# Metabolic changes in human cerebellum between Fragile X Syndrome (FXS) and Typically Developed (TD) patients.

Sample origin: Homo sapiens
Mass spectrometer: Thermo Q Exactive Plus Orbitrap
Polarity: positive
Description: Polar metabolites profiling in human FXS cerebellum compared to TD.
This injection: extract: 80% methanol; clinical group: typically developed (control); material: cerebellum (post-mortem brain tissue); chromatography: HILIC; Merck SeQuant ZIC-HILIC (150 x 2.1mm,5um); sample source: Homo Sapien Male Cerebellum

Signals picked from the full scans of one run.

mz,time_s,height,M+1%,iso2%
347.982,499,6.2e4,-,-
143.154,499,5.9e4,-,-
241.180,499,5.8e4,-,-
72.045,499,5.5e4,-,-
182.165,499,5.2e4,-,-
112.040,499,5.2e4,-,-
215.158,499,4.9e4,-,-
170.093,499,3.9e4,-,-
398.033,501,1.4e5,-,-
664.116,501,1.1e5,-,-
130.035,501,9.4e4,-,-
130.058,501,8.9e4,-,-
130.060,501,7.3e4,-,-
278.125,501,7.3e4,-,-
163.978,502,1.1e5,-,-
147.089,502,1.0e5,-,-
122.072,502,5.8e4,-,-
222.968,502,5.6e4,-,-
215.094,502,4.6e4,-,-
435.989,502,3.8e4,-,-
115.123,504,2.2e5,-,-
313.995,504,7.9e4,-,-
91.055,504,6.5e4,-,-
244.165,504,5.5e4,-,-
265.990,504,4.7e4,-,-
152.071,504,4.5e4,-,-
272.172,504,4.4e4,-,-
99.056,504,4.1e4,-,-
185.960,505,1.4e5,-,-
230.007,505,1.0e5,-,-
251.070,505,8.8e4,-,-
116.035,505,8.7e4,-,-
160.984,505,8.1e4,-,-
157.994,505,6.8e4,-,-
98.072,505,3.9e4,-,-
167.107,505,3.7e4,-,-
206.067,505,3.3e4,-,-
169.986,506,2.1e5,-,-
198.007,506,1.6e5,-,-
576.193,506,1.1e5,-,-
186.017,506,1.0e5,-,-
171.017,506,6.0e4,-,-
360.150,506,5.8e4,-,-
212.087,506,5.7e4,-,-
172.170,506,5.5e4,-,-
169.134,506,4.8e4,-,-
129.055,506,2.8e4,-,-
209.154,506,2.6e4,-,-
117.960,508,1.0e5,-,-
314.951,508,9.9e4,-,-
201.160,508,9.2e4,-,-
265.104,508,4.2e4,-,-
666.132,509,2.0e5,25,-
177.025,509,6.6e4,-,-
445.164,509,3.7e4,-,-
132.981,509,3.5e4,-,-
140.082,509,3.3e4,-,-
161.096,509,3.2e4,-,-
144.928,511,4.6e4,-,-
314.269,511,4.4e4,-,-
532.439,511,3.3e4,-,-
264.119,512,2.4e5,-,-
104.082,512,1.1e5,-,-
298.956,512,1.1e5,-,-
104.058,512,8.2e4,-,-
250.009,512,4.4e4,-,-
103.087,512,3.0e4,-,-
79.042,514,1.2e5,-,-
82.066,514,9.8e4,-,-
127.087,514,9.4e4,-,-
234.035,514,7.8e4,-,-
802.162,514,4.7e4,-,-
89.060,514,4.2e4,-,-
155.118,514,3.8e4,-,-
225.196,514,3.2e4,-,-
150.014,515,1.1e5,-,-
265.033,515,8.7e4,-,-
560.470,515,6.1e4,-,-
214.971,515,5.4e4,-,-
236.073,515,3.2e4,-,-
105.068,517,2.3e5,-,-
228.027,517,1.9e5,-,-
160.181,517,3.7e4,-,-
202.071,518,2.3e5,-,-
104.076,518,1.5e5,-,-
168.044,518,1.0e5,-,-
364.121,518,9.8e4,-,-
87.047,518,8.5e4,-,-
172.986,518,7.9e4,-,-
128.996,518,6.9e4,-,-
294.049,518,6.6e4,-,-
144.138,518,6.6e4,-,-
202.996,518,6.0e4,-,-
381.079,520,2.4e5,-,-
227.114,520,2.1e5,-,-
140.986,520,2.0e5,-,-
216.008,520,1.7e5,-,-
309.023,520,1.4e5,-,-
104.060,520,1.2e5,-,-
207.998,520,1.2e5,-,-
